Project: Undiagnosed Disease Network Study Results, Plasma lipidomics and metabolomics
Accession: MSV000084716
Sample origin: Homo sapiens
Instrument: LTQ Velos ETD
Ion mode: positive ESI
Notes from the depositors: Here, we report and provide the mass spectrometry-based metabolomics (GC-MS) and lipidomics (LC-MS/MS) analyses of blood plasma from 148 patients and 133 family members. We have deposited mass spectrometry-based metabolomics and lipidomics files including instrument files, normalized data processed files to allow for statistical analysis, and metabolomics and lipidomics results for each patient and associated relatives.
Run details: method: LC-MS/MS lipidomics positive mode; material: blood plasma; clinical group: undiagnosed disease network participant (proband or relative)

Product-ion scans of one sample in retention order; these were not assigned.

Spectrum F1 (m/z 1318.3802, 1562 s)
357.0540 = 278; 480.1231 = 177; 621.4115 = 533; 673.4698 = 103; 768.6117 = 167; 837.7079 = 246; 898.7416 = 126; 943.0292 = 113; 955.9460 = 557; 970.3909 = 237; 971.0149 = 310; 984.8484 = 107; 985.9357 = 195; 994.8871 = 351; 998.8044 = 410; 1032.1553 = 166; 1046.0269 = 709; 1088.6361 = 402; 1090.2820 = 113; 1096.9563 = 349; 1139.7102 = 626; 1164.8781 = 360; 1183.7522 = 400; 1230.1572 = 86; 1230.8782 = 407; 1237.3026 = 507; 1239.0146 = 101; 1257.2649 = 263; 1259.1797 = 999; 1259.8882 = 371; 1263.9763 = 324; 1268.8909 = 222; 1273.3135 = 479; 1278.8187 = 136; 1301.0518 = 363; 1302.1354 = 583

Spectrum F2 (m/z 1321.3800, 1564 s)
655.5283 = 350; 697.4497 = 175; 1020.0311 = 221; 1062.8131 = 248; 1132.1953 = 452; 1161.6382 = 878; 1175.1176 = 226; 1228.1285 = 208; 1245.8765 = 294; 1247.1593 = 866; 1249.3103 = 177; 1259.1688 = 851; 1266.0006 = 286; 1283.7682 = 249; 1286.8993 = 999; 1302.9089 = 797

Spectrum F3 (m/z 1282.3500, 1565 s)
99.9310 = 631; 184.9783 = 622; 225.0459 = 970; 227.0414 = 901; 242.1716 = 757; 274.8912 = 714; 281.0562 = 827; 301.0603 = 992; 376.7696 = 783; 499.5546 = 727; 538.3317 = 710; 610.7886 = 730; 827.5749 = 630; 855.2313 = 681; 855.3558 = 672; 914.5517 = 773; 1199.5587 = 999; 1214.0825 = 663

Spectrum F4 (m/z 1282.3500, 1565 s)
281.0023 = 245; 282.0519 = 149; 283.0205 = 266; 287.1002 = 62; 327.0378 = 141; 328.9483 = 77; 331.0125 = 138; 341.1504 = 79; 342.0175 = 203; 343.0409 = 223; 344.2744 = 121; 344.9972 = 119; 346.9395 = 140; 355.0753 = 437; 356.0091 = 515; 357.0300 = 999; 358.1528 = 143; 359.0911 = 308; 418.0758 = 137; 429.0899 = 394; 430.0933 = 387; 431.0737 = 824; 432.0853 = 331; 433.1341 = 204; 445.2573 = 69; 477.0889 = 63; 503.1141 = 129; 504.1026 = 143; 505.0942 = 194; 506.0390 = 218; 507.1486 = 179; 1029.5098 = 127; 1149.5951 = 86; 1248.3108 = 84; 1264.3909 = 158; 1265.2809 = 79

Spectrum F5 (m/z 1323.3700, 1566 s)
319.3877 = 72; 353.1287 = 66; 491.3198 = 94; 653.3740 = 117; 795.8720 = 165; 798.7399 = 87; 908.5155 = 201; 913.8575 = 232; 968.0024 = 216; 978.9545 = 278; 979.8783 = 140; 1003.2041 = 138; 1058.1591 = 116; 1104.8947 = 260; 1123.0593 = 113; 1137.0601 = 146; 1153.2267 = 63; 1173.1259 = 100; 1179.9741 = 106; 1181.9312 = 89; 1187.7432 = 51; 1190.8119 = 97; 1193.3038 = 59; 1194.2578 = 136; 1218.0775 = 62; 1232.6378 = 85; 1236.2195 = 66; 1238.3027 = 73; 1265.1321 = 113; 1266.3235 = 207; 1274.4581 = 93; 1285.8003 = 83; 1295.3477 = 108; 1298.8765 = 68; 1305.2572 = 999; 1306.3041 = 117

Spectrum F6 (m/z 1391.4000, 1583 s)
1200.7334 = 275; 1222.1316 = 171; 1258.7168 = 156; 1276.0325 = 138; 1307.8411 = 616; 1314.2863 = 344; 1325.9004 = 535; 1326.8281 = 131; 1331.0142 = 608; 1339.4265 = 253; 1351.6405 = 337; 1354.8492 = 543; 1356.3352 = 538; 1357.7245 = 512; 1359.0636 = 91; 1374.0614 = 999; 1375.0542 = 417; 1389.8529 = 540

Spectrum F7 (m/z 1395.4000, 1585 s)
671.6807 = 104; 825.0564 = 138; 891.6992 = 113; 1060.4131 = 134; 1093.2400 = 393; 1114.7924 = 210; 1143.8069 = 211; 1145.4100 = 58; 1164.0331 = 171; 1169.1272 = 520; 1177.7062 = 141; 1246.2113 = 112; 1289.0864 = 104; 1291.2218 = 115; 1310.7565 = 102; 1334.3822 = 285; 1339.7961 = 555; 1343.7487 = 132; 1345.1516 = 125; 1357.8885 = 138; 1358.6561 = 184; 1373.0674 = 290; 1377.0328 = 999; 1377.6945 = 234; 1379.0906 = 116

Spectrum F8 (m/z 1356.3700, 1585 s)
149.0450 = 999; 156.8295 = 375; 192.8760 = 435; 219.7883 = 441; 221.0865 = 940; 225.0405 = 512; 294.2829 = 439; 301.0634 = 580; 336.6616 = 464; 366.1246 = 483; 407.2464 = 512; 456.1771 = 438; 592.2852 = 532; 616.8145 = 439; 633.0109 = 475; 675.1793 = 501; 847.2710 = 528; 867.6599 = 467

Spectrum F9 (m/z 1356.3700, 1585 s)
281.0396 = 236; 282.0571 = 169; 283.0652 = 94; 299.9352 = 113; 325.0142 = 96; 327.0911 = 185; 328.0985 = 155; 329.1461 = 218; 341.0951 = 130; 342.0811 = 174; 343.0624 = 410; 344.0280 = 155; 345.1007 = 194; 355.1177 = 584; 356.0212 = 388; 357.0569 = 988; 358.0488 = 196; 359.0522 = 320; 402.0971 = 89; 417.0569 = 173; 419.1525 = 106; 429.1509 = 964; 430.0780 = 524; 431.0674 = 999; 432.1262 = 698; 433.0970 = 261; 504.0073 = 202; 505.1605 = 531; 506.1475 = 296; 578.2715 = 122; 579.0419 = 174; 654.1432 = 132; 877.1926 = 106; 1297.2346 = 194; 1337.8662 = 226; 1339.0658 = 302

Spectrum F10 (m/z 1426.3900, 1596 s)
324.9579 = 183; 325.9778 = 72; 326.8995 = 152; 327.9060 = 61; 328.9652 = 39; 340.9930 = 567; 342.1021 = 211; 342.9441 = 148; 354.9474 = 809; 356.0489 = 324; 357.0521 = 189; 358.8989 = 60; 359.6995 = 22; 360.9112 = 34; 369.0370 = 86; 369.9751 = 25; 371.0333 = 48; 414.9511 = 109; 415.9026 = 64; 416.8842 = 25; 428.9703 = 999; 430.0239 = 415; 430.9626 = 289; 502.9756 = 523; 504.0912 = 212; 505.0156 = 88; 576.9897 = 78; 1168.0360 = 25; 1392.9039 = 76

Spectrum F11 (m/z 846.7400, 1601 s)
546.4105 = 54; 547.3998 = 173; 548.4159 = 358; 549.3806 = 350; 550.4035 = 34; 551.4635 = 34; 573.4258 = 50; 574.4377 = 137; 575.4730 = 153; 599.4096 = 50; 600.4417 = 206; 601.4099 = 283; 602.3747 = 22; 603.4331 = 35; 811.5956 = 79; 829.5792 = 999

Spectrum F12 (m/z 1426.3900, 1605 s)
325.0493 = 246; 326.0222 = 171; 327.0223 = 165; 329.0410 = 46; 341.0992 = 255; 341.9930 = 63; 343.0878 = 138; 355.1133 = 971; 356.1436 = 394; 357.1466 = 130; 359.0250 = 37; 369.1091 = 93; 400.9797 = 93; 415.1351 = 116; 416.0399 = 39; 417.2741 = 81; 429.0164 = 999; 430.0982 = 450; 431.0336 = 382; 503.0999 = 500; 504.1479 = 264; 505.1512 = 157; 579.2444 = 48; 653.2874 = 30; 718.5430 = 38; 726.4133 = 45; 948.0306 = 36; 963.9546 = 30; 968.7002 = 34; 1125.9752 = 47; 1170.9802 = 55; 1334.2130 = 29; 1366.1494 = 41; 1393.0691 = 101; 1408.1464 = 134; 1409.3171 = 70

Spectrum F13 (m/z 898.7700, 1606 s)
598.4438 = 59; 599.4612 = 145; 600.4625 = 352; 601.4403 = 340; 602.4449 = 51; 603.5312 = 45; 863.6748 = 64; 880.8714 = 216; 881.6691 = 999

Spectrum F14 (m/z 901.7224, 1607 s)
599.5037 = 89; 601.4949 = 21; 619.4994 = 136; 621.4821 = 999; 622.4605 = 88; 623.4788 = 139; 644.4589 = 22; 883.6832 = 33

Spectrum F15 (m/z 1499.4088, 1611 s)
324.8457 = 106; 325.8608 = 109; 326.9694 = 74; 340.9798 = 338; 341.9357 = 109; 354.9774 = 689; 355.9646 = 229; 369.0143 = 59; 371.0357 = 58; 415.0783 = 29; 415.9671 = 65; 429.0709 = 999; 429.9634 = 228; 490.0760 = 27; 503.0215 = 344; 504.0239 = 143; 576.2996 = 24; 577.9558 = 49; 798.5665 = 75; 1186.0618 = 60; 1244.1434 = 43; 1260.1779 = 25; 1290.9180 = 24; 1409.0690 = 28; 1410.8140 = 34; 1433.7421 = 40; 1439.0424 = 27; 1447.9368 = 58; 1448.7284 = 29; 1451.0637 = 23; 1453.0612 = 35; 1464.1799 = 104; 1465.0018 = 70; 1466.0283 = 174; 1481.2050 = 131; 1481.9839 = 94

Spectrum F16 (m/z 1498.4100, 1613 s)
325.0341 = 199; 327.0352 = 250; 341.0688 = 387; 355.1181 = 647; 414.9678 = 483; 429.1203 = 999; 501.7995 = 42; 503.0888 = 614; 1448.3317 = 89; 1463.9823 = 126; 1464.8507 = 279; 1482.1699 = 120

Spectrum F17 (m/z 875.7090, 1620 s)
327.2241 = 18; 549.4578 = 34; 571.4499 = 318; 572.4519 = 27; 573.4264 = 18; 575.4913 = 38; 577.4905 = 22; 593.4466 = 177; 594.4506 = 16; 595.4599 = 223; 596.4954 = 26; 597.4728 = 330; 598.4886 = 35; 599.4760 = 103; 600.5028 = 14; 619.4675 = 628; 620.4395 = 70; 621.4684 = 179; 622.4740 = 15; 623.4706 = 26; 625.4344 = 27; 647.5033 = 123; 648.5197 = 13; 857.7592 = 23; 858.7534 = 18; 875.7038 = 999

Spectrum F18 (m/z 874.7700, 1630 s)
573.5170 = 85; 574.5164 = 291; 575.5116 = 430; 576.5080 = 418; 577.4968 = 442; 578.5038 = 24; 599.4800 = 48; 600.5306 = 178; 601.5144 = 259; 602.5447 = 282; 603.5132 = 318; 839.8386 = 105; 856.9019 = 113; 857.7390 = 999

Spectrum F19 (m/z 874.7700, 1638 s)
573.5245 = 29; 574.5228 = 99; 575.5093 = 180; 576.5340 = 292; 577.5269 = 319; 578.5334 = 107; 579.5395 = 99; 599.4999 = 70; 600.5259 = 236; 601.5225 = 316; 602.5504 = 48; 603.5765 = 53; 839.7611 = 103; 856.7883 = 71; 857.7480 = 999

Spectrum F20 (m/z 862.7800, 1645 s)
95.0854 = 467; 96.0888 = 90; 97.1012 = 157; 107.0856 = 81; 109.1010 = 258; 110.1045 = 88; 111.1167 = 112; 121.1011 = 152; 123.1169 = 205; 124.1209 = 64; 133.1015 = 64; 135.1171 = 163; 136.1201 = 67; 137.1328 = 61; 149.1325 = 93; 163.1483 = 82; 165.1640 = 62; 263.2371 = 163; 264.2412 = 131; 266.2566 = 70; 561.4884 = 159; 562.4909 = 618; 563.4973 = 945; 564.5067 = 869; 565.5106 = 999; 575.5029 = 187; 576.5073 = 367; 577.5104 = 433; 587.5017 = 82; 588.5086 = 373; 589.5097 = 399; 590.5266 = 79; 591.5285 = 100; 601.5204 = 132; 602.5222 = 487; 603.5268 = 637

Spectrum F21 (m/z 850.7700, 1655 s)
549.4327 = 316; 550.4683 = 999; 551.4382 = 960; 575.4805 = 155; 576.4787 = 566; 577.4683 = 803; 578.4794 = 376; 579.4683 = 475; 603.5095 = 41; 604.5063 = 188; 605.5037 = 218; 833.6257 = 296

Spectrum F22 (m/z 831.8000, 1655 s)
95.0854 = 61; 109.1011 = 49; 121.1009 = 23; 123.1169 = 27; 135.1166 = 24; 225.2213 = 61; 226.2248 = 41; 265.2505 = 22; 272.2959 = 47; 273.2986 = 27; 300.2600 = 23; 501.4644 = 41; 523.4727 = 135; 524.4755 = 403; 525.4790 = 401; 549.4894 = 25; 570.5481 = 220; 571.5506 = 817; 572.5541 = 999; 575.5055 = 56

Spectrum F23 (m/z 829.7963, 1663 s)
95.0853 = 62; 109.1012 = 46; 111.1170 = 23; 121.1011 = 24; 123.1168 = 35; 135.1171 = 22; 225.2213 = 108; 254.2849 = 23; 272.2967 = 77; 299.2581 = 28; 523.4718 = 452; 570.5476 = 999

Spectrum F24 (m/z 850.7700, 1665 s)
549.4377 = 81; 550.4483 = 195; 551.4273 = 413; 552.4030 = 643; 553.4125 = 642; 575.4331 = 225; 576.4587 = 811; 577.4193 = 999; 578.4329 = 152; 579.4399 = 167; 604.4706 = 34; 605.4863 = 51; 815.6660 = 33; 833.6801 = 123

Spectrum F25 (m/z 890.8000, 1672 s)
575.5941 = 31; 576.5092 = 77; 577.5118 = 87; 578.5867 = 26; 579.6231 = 25; 588.5279 = 36; 589.5458 = 264; 590.5630 = 862; 591.5445 = 999; 592.5312 = 579; 593.5368 = 566; 601.5184 = 198; 602.5601 = 720; 603.5495 = 817; 604.5488 = 258; 605.5604 = 280; 615.5529 = 32; 616.5382 = 126; 617.5256 = 165; 619.5580 = 27; 631.6220 = 22; 855.7579 = 120; 872.9562 = 122; 873.8034 = 917

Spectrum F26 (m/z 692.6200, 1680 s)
181.2267 = 20; 204.2335 = 49; 222.2526 = 20; 236.2201 = 21; 259.2724 = 23; 273.1490 = 22; 369.3868 = 620; 370.3495 = 999; 371.3654 = 705; 506.4014 = 50; 535.4108 = 23; 560.3737 = 28; 588.9641 = 23; 628.7007 = 23; 632.4263 = 50; 639.3812 = 37; 656.5410 = 24; 657.6318 = 67; 659.5234 = 26; 674.6089 = 215; 675.6686 = 390; 676.5165 = 33; 683.7278 = 41; 684.3921 = 34

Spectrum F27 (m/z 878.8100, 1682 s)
577.5409 = 346; 578.4971 = 978; 579.4620 = 999; 603.5238 = 158; 604.5082 = 513; 605.4966 = 578; 860.8675 = 28; 861.7272 = 193

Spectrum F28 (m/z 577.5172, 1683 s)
121.1333 = 38; 123.0350 = 76; 125.0580 = 26; 135.0579 = 104; 137.0774 = 78; 139.0491 = 23; 149.0842 = 69; 151.1028 = 82; 153.0680 = 23; 163.0745 = 42; 165.1775 = 78; 177.0992 = 29; 191.2439 = 28; 221.2225 = 55; 239.2074 = 473; 247.2440 = 245; 265.2381 = 999; 266.0486 = 39; 297.2801 = 33; 313.2818 = 244; 321.3777 = 168; 503.4644 = 118; 521.4920 = 30

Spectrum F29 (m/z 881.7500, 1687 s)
577.4910 = 157; 578.5068 = 25; 579.5408 = 52; 580.5574 = 72; 581.5340 = 55; 597.5156 = 68; 599.4974 = 999; 600.4932 = 56; 601.5256 = 40; 603.5150 = 99; 605.5681 = 22; 606.5334 = 38; 607.5262 = 36; 625.5181 = 780; 626.5100 = 44; 881.7599 = 868

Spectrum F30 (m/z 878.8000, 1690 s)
575.4734 = 28; 576.4703 = 88; 577.4908 = 374; 578.4622 = 920; 579.4326 = 999; 580.4421 = 102; 581.4532 = 111; 603.5157 = 147; 604.4991 = 544; 605.4688 = 649; 861.0615 = 36; 861.7246 = 177

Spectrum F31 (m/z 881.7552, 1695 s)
575.4848 = 28; 577.5084 = 130; 579.5502 = 37; 597.5029 = 233; 598.5287 = 45; 599.5062 = 953; 600.4863 = 116; 601.5111 = 173; 602.5817 = 23; 603.5215 = 109; 624.8470 = 45; 625.5249 = 877; 626.5005 = 99; 881.7499 = 999

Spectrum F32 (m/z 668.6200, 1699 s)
220.1782 = 26; 243.2417 = 34; 247.2067 = 27; 369.3486 = 417; 370.3091 = 999; 371.3229 = 687; 650.7019 = 24; 651.6341 = 137

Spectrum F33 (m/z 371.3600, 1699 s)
135.0438 = 341; 136.0513 = 307; 147.0883 = 354; 148.0592 = 366; 149.0790 = 308; 150.1608 = 258; 161.1144 = 462; 162.1108 = 501; 163.1280 = 252; 175.1135 = 263; 176.1059 = 335; 189.1470 = 288; 190.1625 = 337; 203.1668 = 273; 204.1531 = 375; 205.1671 = 252; 206.1604 = 275; 215.1691 = 256; 216.1616 = 481; 220.2296 = 278; 230.2033 = 383; 233.2024 = 247; 234.2278 = 446; 243.1724 = 446; 244.2077 = 999; 245.2483 = 553; 248.2741 = 249; 258.2594 = 546; 259.2537 = 502; 260.2463 = 647; 261.2659 = 378; 273.3386 = 252; 274.2693 = 477; 287.2545 = 259; 288.2761 = 591; 289.2921 = 478

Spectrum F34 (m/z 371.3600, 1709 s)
135.0224 = 330; 136.1133 = 426; 147.0168 = 345; 148.0155 = 365; 149.0253 = 311; 150.0097 = 324; 161.0464 = 481; 162.0159 = 519; 163.0230 = 388; 175.0669 = 255; 176.0812 = 312; 189.0582 = 302; 190.1104 = 522; 191.1506 = 355; 204.1234 = 465; 205.1221 = 341; 215.1779 = 287; 216.0988 = 398; 219.1452 = 289; 220.1479 = 259; 230.1244 = 412; 233.2195 = 292; 234.1532 = 590; 235.1284 = 314; 243.1208 = 316; 244.1215 = 999; 245.1411 = 650; 258.1989 = 568; 259.2748 = 578; 260.1379 = 599; 261.1591 = 393; 274.1730 = 485; 275.2221 = 373; 287.2340 = 278; 288.1905 = 589; 289.1831 = 584

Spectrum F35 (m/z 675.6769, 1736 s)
305.2829 = 724; 306.2449 = 999; 307.3650 = 402; 369.3456 = 332; 370.4153 = 83; 371.3864 = 23; 615.9825 = 31; 657.5497 = 74

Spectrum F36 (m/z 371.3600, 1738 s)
135.0299 = 394; 136.0107 = 364; 147.1023 = 357; 148.0101 = 278; 149.0008 = 325; 150.0523 = 215; 161.0227 = 377; 162.0543 = 506; 163.0439 = 275; 175.0832 = 290; 176.0999 = 312; 189.0938 = 255; 190.0915 = 408; 203.1131 = 312; 204.1867 = 425; 205.1219 = 233; 215.0811 = 228; 216.0969 = 466; 217.1752 = 340; 220.1726 = 216; 230.1369 = 358; 234.1873 = 396; 235.1391 = 232; 243.1153 = 484; 244.1540 = 999; 245.1373 = 442; 248.1879 = 279; 258.1716 = 648; 259.1697 = 551; 260.1631 = 653; 261.2318 = 366; 274.1907 = 492; 275.2806 = 266; 287.1870 = 249; 288.1933 = 624; 289.2053 = 419

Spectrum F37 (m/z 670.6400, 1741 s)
175.0931 = 25; 287.2321 = 22; 301.2598 = 30; 302.2057 = 65; 303.1861 = 999; 363.3532 = 35; 369.2825 = 177; 370.4225 = 152; 371.2132 = 154; 442.3633 = 20; 479.3586 = 29; 540.0827 = 28; 545.4179 = 20; 550.3464 = 31; 555.5640 = 69; 567.4111 = 35; 594.5110 = 56; 611.4763 = 26; 634.8900 = 22; 640.5297 = 37; 652.3551 = 177; 653.3962 = 277

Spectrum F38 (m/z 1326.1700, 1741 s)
347.1788 = 348; 373.0840 = 154; 401.0989 = 420; 674.6050 = 231; 675.6401 = 318; 712.3755 = 560; 802.1169 = 512; 883.8710 = 540; 937.9891 = 413; 1082.1437 = 426; 1162.3073 = 428; 1190.5333 = 447; 1241.2812 = 260; 1251.8430 = 511; 1284.8982 = 999; 1291.3333 = 932; 1296.0242 = 800; 1307.9741 = 522; 1309.8036 = 161

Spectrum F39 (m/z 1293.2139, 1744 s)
779.3729 = 52; 851.9117 = 46; 969.6743 = 68; 1039.7450 = 260; 1040.8510 = 245; 1041.7703 = 999; 1042.7661 = 469; 1057.7406 = 44; 1059.9519 = 247; 1060.8947 = 136; 1081.8270 = 284; 1082.8400 = 223; 1083.6505 = 84; 1096.7831 = 43; 1097.6952 = 114; 1098.9229 = 102; 1109.7253 = 49; 1110.8324 = 79; 1111.8005 = 62; 1124.7936 = 44; 1133.7200 = 42; 1136.1934 = 66; 1154.9160 = 42; 1158.1493 = 48; 1175.8019 = 73; 1209.0332 = 45; 1220.2233 = 82; 1234.1094 = 154; 1236.1027 = 57; 1246.1753 = 78; 1248.9147 = 44; 1250.2672 = 78; 1255.9546 = 42; 1257.3801 = 60; 1275.9869 = 317; 1277.0714 = 138

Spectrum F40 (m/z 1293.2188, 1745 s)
310.2218 = 93; 403.4187 = 111; 789.4915 = 197; 825.6977 = 120; 858.7834 = 114; 908.8803 = 119; 930.3478 = 81; 1007.7844 = 102; 1039.6786 = 636; 1041.8137 = 999; 1052.0447 = 79; 1059.7379 = 266; 1062.8088 = 115; 1064.6138 = 113; 1066.2139 = 89; 1081.7251 = 185; 1083.8086 = 430; 1097.7313 = 103; 1109.7596 = 209; 1161.8986 = 98; 1166.0386 = 112; 1185.8917 = 117; 1202.0466 = 92; 1204.6591 = 158; 1205.3781 = 90; 1231.1082 = 100; 1233.0844 = 485; 1234.0333 = 233; 1234.9204 = 174; 1235.9172 = 103; 1236.8236 = 93; 1239.8416 = 164; 1244.0695 = 83; 1263.9587 = 111; 1274.4956 = 310; 1275.3391 = 670
